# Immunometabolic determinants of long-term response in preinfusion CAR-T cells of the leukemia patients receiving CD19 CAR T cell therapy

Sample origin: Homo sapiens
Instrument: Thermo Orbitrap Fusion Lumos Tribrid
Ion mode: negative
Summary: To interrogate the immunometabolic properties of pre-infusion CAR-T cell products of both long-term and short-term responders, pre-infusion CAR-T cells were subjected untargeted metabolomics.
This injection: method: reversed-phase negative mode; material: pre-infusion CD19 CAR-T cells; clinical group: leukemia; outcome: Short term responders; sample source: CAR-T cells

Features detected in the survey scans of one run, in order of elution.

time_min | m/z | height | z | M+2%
14.47 | 122.0248 | 1.2e5 | - | -
14.52 | 126.9051 | 1.2e5 | - | -
14.53 | 111.0201 | 1.1e5 | - | -
14.58 | 145.0508 | 7.9e4 | - | -
14.59 | 135.0506 | 8.8e4 | - | -
14.60 | 123.9465 | 1.2e5 | - | -
14.61 | 112.9993 | 2.3e5 | - | -
14.64 | 122.0248 | 1.2e5 | - | -
14.64 | 170.8710 | 7.2e4 | - | -
14.64 | 126.8811 | 6.8e4 | - | -
14.64 | 197.8908 | 5.9e4 | - | -
14.64 | 207.9183 | 5.7e4 | - | -
14.65 | 307.8560 | 1.6e5 | - | -
14.65 | 131.0351 | 8.8e4 | - | -
14.73 | 123.9465 | 1.1e5 | - | -
14.73 | 320.8865 | 4.7e4 | - | -
14.74 | 202.0549 | 5.8e4 | - | -
14.74 | 146.9613 | 4.8e4 | - | -
14.79 | 188.9333 | 5.1e4 | - | -
14.80 | 172.8679 | 4.9e4 | - | -
14.81 | 117.0194 | 9.3e4 | - | -
14.81 | 164.8363 | 6.2e4 | - | -
14.81 | 136.9099 | 5.9e4 | - | -
14.84 | 202.0536 | 5.1e4 | - | -
14.85 | 127.0150 | 1.1e5 | - | -
14.85 | 258.9158 | 8.2e4 | - | -
14.86 | 122.0248 | 1.2e5 | - | -
14.86 | 202.0577 | 7.6e4 | - | -
14.87 | 102.9488 | 1.0e5 | - | -
14.88 | 394.8907 | 6.5e4 | - | -
14.89 | 326.9034 | 6.3e4 | - | -
14.91 | 202.0901 | 2.6e5 | - | -
14.91 | 202.4756 | 5.2e4 | - | -
14.92 | 202.0611 | 1.2e5 | - | -
14.92 | 202.0581 | 8.3e4 | - | -
